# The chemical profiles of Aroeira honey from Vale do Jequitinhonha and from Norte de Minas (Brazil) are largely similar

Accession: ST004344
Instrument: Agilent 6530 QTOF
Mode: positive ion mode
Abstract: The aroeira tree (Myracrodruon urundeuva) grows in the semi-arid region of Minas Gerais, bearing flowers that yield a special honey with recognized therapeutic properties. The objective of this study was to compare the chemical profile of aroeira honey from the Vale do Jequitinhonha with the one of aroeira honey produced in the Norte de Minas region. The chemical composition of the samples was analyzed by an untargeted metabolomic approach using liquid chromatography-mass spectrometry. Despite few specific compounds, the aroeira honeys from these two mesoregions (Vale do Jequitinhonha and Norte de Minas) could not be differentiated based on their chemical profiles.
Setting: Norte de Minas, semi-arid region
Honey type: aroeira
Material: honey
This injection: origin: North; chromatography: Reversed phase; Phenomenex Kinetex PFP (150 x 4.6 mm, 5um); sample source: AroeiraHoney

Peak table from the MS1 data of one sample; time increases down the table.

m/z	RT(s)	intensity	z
127.034	688	1.1e3	-
365.099	689	1.6e3	-
393.143	689	1.2e3	-
285.119	689	1.1e3	-
119.081	689	1.2e3	-
376.126	690	1.4e3	-
249.102	690	1.1e3	-
241.938	690	2.0e3	-
270.082	690	1.5e3	-
374.149	690	1.4e3	-
279.151	690	1.2e3	-
118.913	691	2.1e3	-
348.119	691	1.6e3	-
163.070	691	2.7e3	-
395.202	691	1.2e3	-
116.970	691	1.2e3	-
283.139	692	4.0e3	1
355.168	692	3.8e3	-
257.131	692	2.6e3	-
235.087	692	2.3e3	-
240.133	692	2.2e3	-
397.137	692	1.9e3	1
172.034	692	1.6e3	-
130.118	692	1.2e3	-
331.103	693	2.7e3	-
227.120	693	1.8e3	-
458.140	693	1.6e3	-
279.155	693	1.5e3	-
198.124	693	1.5e3	-
309.117	693	1.4e3	-
172.070	693	1.2e3	-
410.167	693	1.2e3	-
296.124	693	4.2e3	1
384.199	693	3.7e3	2
171.145	693	2.2e3	-
111.084	693	1.6e3	-
392.186	693	1.6e3	-
352.096	693	1.4e3	-
311.006	693	1.2e3	-
132.076	693	1.2e3	-
250.117	693	1.2e3	-
136.072	693	1.1e3	-
339.226	693	1.1e3	-
185.112	694	2.7e3	-
282.108	694	2.3e3	-
336.115	694	2.2e3	-
171.143	694	2.1e3	-
228.098	694	1.4e3	-
339.221	694	1.4e3	-
255.053	694	3.5e3	-
407.117	694	2.3e3	-
135.075	694	2.3e3	-
297.233	694	2.0e3	-
153.017	694	1.8e3	-
441.293	694	1.6e3	-
443.161	694	1.3e3	-
431.134	695	4.6e3	-
625.246	695	4.3e3	1
603.266	695	4.1e3	1
609.257	695	2.6e3	-
309.083	695	2.4e3	-
252.103	695	2.4e3	-
157.117	695	1.9e3	-
213.076	695	1.9e3	-
438.143	695	1.9e3	-
459.127	695	1.9e3	-
423.160	695	1.4e3	-
647.229	695	1.4e3	-
231.049	695	1.3e3	-
389.111	695	1.3e3	-
136.108	695	1.2e3	-
225.015	696	5.3e3	-
421.171	696	5.2e3	-
193.067	696	4.2e3	1
329.167	696	2.9e3	1
171.097	696	2.5e3	-
153.085	696	2.4e3	-
505.206	696	2.3e3	-
395.197	696	2.0e3	-
393.184	696	1.9e3	-
422.168	696	1.7e3	-
207.134	696	1.6e3	-
641.214	696	1.6e3	-
453.108	696	1.4e3	-
465.138	696	1.4e3	-
303.145	696	1.4e3	-
247.126	696	1.4e3	-
489.227	696	1.3e3	-
481.107	696	1.3e3	-
281.131	696	1.2e3	-
149.080	696	1.2e3	-
225.142	696	1.2e3	-
193.065	696	4.3e3	1
249.036	696	3.7e3	-
212.085	696	2.7e3	-
361.107	696	1.7e3	-
325.031	696	1.7e3	-
460.155	696	1.4e3	-
419.155	696	1.3e3	-
152.011	696	1.3e3	-
287.142	696	1.2e3	-
231.043	696	1.1e3	-
387.186	697	2.9e3	-
331.106	697	1.5e3	-
353.295	697	1.4e3	-
359.214	697	3.4e3	1
478.166	697	2.2e3	-
641.333	697	1.7e3	-
330.120	697	1.7e3	-
353.298	697	1.5e3	-
253.138	697	1.1e3	-
149.054	698	3.2e3	-
229.136	698	2.5e3	-
263.117	698	1.5e3	-
363.107	698	1.2e3	-
325.109	698	1.1e3	-
297.106	698	2.3e3	-
209.110	698	1.4e3	-
277.095	698	1.2e3	-
289.115	698	1.1e3	-
263.121	699	2.1e3	-
135.039	699	2.0e3	-
489.149	699	1.7e3	-
201.121	699	1.2e3	-
122.127	699	1.1e3	-
190.081	699	2.6e3	-
118.914	699	1.6e3	-
127.068	699	1.3e3	-
179.139	699	1.2e3	-
137.092	699	1.1e3	-
269.119	699	1.1e3	-
133.095	700	1.5e3	-
223.088	700	1.4e3	-
352.094	700	1.3e3	-
126.961	700	1.2e3	-
321.118	700	1.1e3	-
323.140	700	1.1e3	-
223.126	700	4.7e3	-
293.126	700	2.0e3	-
181.048	700	2.0e3	-
273.164	700	1.8e3	-
118.911	700	1.8e3	-
217.074	700	1.5e3	-
385.141	700	1.4e3	-
124.106	700	1.3e3	-
412.170	700	1.3e3	-
227.118	701	3.6e3	-
191.098	701	2.6e3	-
195.085	701	2.5e3	-
299.135	701	2.0e3	-
100.927	701	1.6e3	-
116.971	701	1.3e3	-
537.250	701	3.1e3	-
261.098	701	2.5e3	-
186.144	701	1.6e3	-
151.107	701	1.6e3	-
313.152	701	1.6e3	-
384.191	701	1.3e3	-
241.136	701	1.3e3	-
159.079	701	1.2e3	-
239.087	701	1.2e3	-
414.187	701	1.1e3	-
348.116	702	1.6e3	-
477.819	702	1.3e3	-
109.023	702	1.2e3	-
406.212	702	3.0e3	2
243.116	702	2.3e3	-
337.117	702	1.8e3	-
331.167	702	1.6e3	-
414.193	702	1.5e3	-
257.129	702	1.3e3	-
281.094	702	1.2e3	-
255.111	702	1.1e3	-
373.179	703	2.8e3	-
286.138	703	2.2e3	-
240.132	703	1.8e3	-
432.184	703	1.7e3	-
198.122	703	1.4e3	-
121.094	703	1.3e3	-
287.142	703	1.3e3	-
318.121	703	2.2e3	-
321.089	703	1.2e3	-
450.208	703	1.1e3	-
353.093	704	1.8e3	-
277.131	704	1.4e3	-
273.162	704	1.4e3	-
232.128	704	2.4e3	-
369.057	704	2.1e3	-
137.054	704	1.2e3	-
271.106	704	1.1e3	-
283.095	705	1.2e3	-
380.143	705	1.1e3	-
381.139	706	2.4e3	-
365.107	706	1.9e3	-
255.115	706	1.7e3	-
270.112	706	1.2e3	-
147.074	706	1.1e3	-
293.125	707	3.9e3	-
344.146	707	2.1e3	-
354.172	707	1.2e3	-
399.173	707	1.2e3	-
578.267	707	1.1e3	-
344.142	707	2.1e3	-
133.924	707	1.8e3	-
142.117	707	1.5e3	-
307.108	707	1.2e3	-
393.112	708	5.4e3	-
234.056	708	5.0e3	-
363.118	708	4.9e3	-
211.079	708	2.9e3	-
469.152	708	2.9e3	-
221.026	708	2.6e3	-
217.047	708	2.5e3	-
233.068	708	2.2e3	-
365.029	708	2.1e3	-
311.107	708	1.5e3	-
245.072	708	1.5e3	-
440.158	708	1.3e3	-
275.119	708	1.3e3	-
319.109	708	1.2e3	-
355.081	708	1.1e3	-
943.994	708	1.1e3	-
379.102	708	4.6e3	1
309.125	708	4.4e3	-
175.019	708	4.1e3	-
368.092	708	3.0e3	-
359.016	708	2.5e3	-
288.973	708	2.5e3	-
384.071	708	1.7e3	-
105.039	708	1.7e3	-
244.936	708	1.6e3	-
331.101	708	1.6e3	-
248.955	708	1.6e3	-
123.039	708	1.4e3	-
207.045	708	1.3e3	-
234.202	708	1.3e3	-
306.096	708	1.3e3	-
279.112	708	1.2e3	-
364.127	708	1.2e3	-
389.203	708	1.1e3	-
249.038	709	3.3e3	-
107.044	709	3.3e3	-
194.969	709	3.2e3	-
232.023	709	3.2e3	-
237.104	709	3.0e3	-
365.112	709	2.8e3	-
469.148	709	2.8e3	-
479.115	709	2.3e3	-
235.057	709	2.2e3	-
297.233	709	1.9e3	-
253.099	709	1.8e3	-
402.081	709	1.8e3	-
371.060	709	1.8e3	-
427.140	709	1.6e3	-
251.120	709	1.5e3	-
685.360	709	1.5e3	-
385.114	709	1.2e3	-
943.988	709	1.2e3	-
218.046	709	1.1e3	-
223.016	709	1.1e3	-
147.979	709	1.1e3	-
391.152	709	1.1e3	-
262.232	709	3.9e3	1
289.096	709	3.8e3	-
305.061	709	1.4e3	-
263.121	709	1.3e3	-
193.153	709	1.1e3	-
108.050	709	1.1e3	-
369.147	710	5.1e3	1
181.117	710	3.1e3	-
210.143	710	1.5e3	-
349.113	710	1.3e3	-
195.090	710	1.3e3	-
299.086	710	1.1e3	-
209.111	710	4.6e3	-
163.108	710	2.3e3	-
153.124	710	2.2e3	-
269.119	710	1.4e3	-
291.190	711	3.3e3	-
111.039	711	2.8e3	-
246.201	711	2.7e3	-
136.107	711	1.4e3	-
334.148	711	1.3e3	-
149.091	711	1.6e3	-
449.156	711	1.4e3	-
245.075	711	1.4e3	-
225.015	711	1.3e3	-
303.141	711	1.3e3	-
114.087	711	1.3e3	-
185.109	711	1.2e3	-
281.169	711	1.1e3	-
118.910	712	2.0e3	-
297.236	712	1.8e3	-
264.097	712	1.6e3	-
269.127	712	1.4e3	-
454.194	712	1.4e3	-
402.151	712	1.4e3	-
412.172	712	4.6e3	1
428.226	712	3.6e3	2
315.151	712	2.5e3	-
121.059	712	2.4e3	-
923.014	712	2.3e3	-
439.182	712	1.6e3	-
154.057	712	1.5e3	-
297.024	712	1.4e3	-
454.199	712	1.4e3	2
368.063	712	1.3e3	-
105.035	712	1.1e3	-
121.046	713	5.2e3	-
421.171	713	2.4e3	-
449.787	713	1.8e3	-
151.070	713	1.7e3	-
150.122	713	1.2e3	-
365.108	713	2.7e3	-
581.276	713	2.2e3	1
211.085	713	1.9e3	-
275.114	713	1.5e3	-
422.175	713	1.2e3	-
195.060	713	1.2e3	-
213.143	714	4.2e3	-
128.946	714	2.1e3	-
233.072	714	1.3e3	-
137.090	714	1.2e3	-
477.819	714	1.2e3	-
405.103	714	1.6e3	-
217.101	714	1.3e3	-
285.126	714	1.1e3	-
256.092	715	4.2e3	-
278.073	715	2.1e3	-
318.067	715	1.9e3	-
421.068	715	1.2e3	-
253.135	715	4.6e3	-
182.091	715	3.1e3	-
118.081	715	2.7e3	-
118.914	715	2.1e3	-
312.051	715	1.8e3	-
304.130	715	1.5e3	-
119.081	715	1.4e3	-
162.107	715	1.2e3	-
311.097	715	1.2e3	-
235.084	716	4.2e3	-
201.013	716	1.7e3	-
273.170	716	1.2e3	-
116.971	716	1.2e3	-
179.062	716	1.1e3	-
211.086	716	2.5e3	-
244.938	716	1.6e3	-
453.199	716	1.6e3	-
279.153	716	1.4e3	-
441.797	716	1.3e3	-
249.104	717	2.8e3	-
348.119	717	2.4e3	-
265.137	717	1.7e3	-
349.113	717	1.3e3	-
116.925	717	1.2e3	-
133.045	717	1.2e3	-
158.149	717	3.9e3	-
455.181	717	2.0e3	-
207.095	717	1.4e3	-
427.094	717	1.4e3	-
421.203	717	1.2e3	-
141.954	717	1.2e3	-
325.147	718	5.0e3	1
315.146	718	4.6e3	-
309.125	718	4.6e3	-
405.242	718	2.9e3	1
445.792	718	2.5e3	-
396.175	718	1.6e3	-
331.104	718	1.5e3	-
293.124	718	1.4e3	-
251.119	718	1.3e3	-
221.110	718	1.2e3	-
121.059	718	4.7e3	-
123.094	718	3.5e3	-
121.024	718	2.9e3	-
376.194	718	2.5e3	-
240.936	718	2.1e3	-
346.152	718	2.0e3	-
111.084	718	1.5e3	-
253.095	718	1.2e3	-
137.959	718	1.2e3	-
305.124	719	4.9e3	1
251.156	719	1.8e3	-
369.057	719	1.7e3	-
123.111	719	1.5e3	-
165.086	719	1.2e3	-
361.095	719	1.1e3	-
367.062	719	4.2e3	-
220.106	719	3.0e3	-
149.052	719	2.9e3	-
241.939	719	1.9e3	-
382.167	719	1.8e3	-
297.232	719	1.7e3	-
163.069	719	1.6e3	-
427.133	719	1.4e3	-
351.130	719	1.4e3	-
130.060	719	1.3e3	-
120.038	719	1.1e3	-
346.117	719	1.1e3	-
313.120	720	3.0e3	-
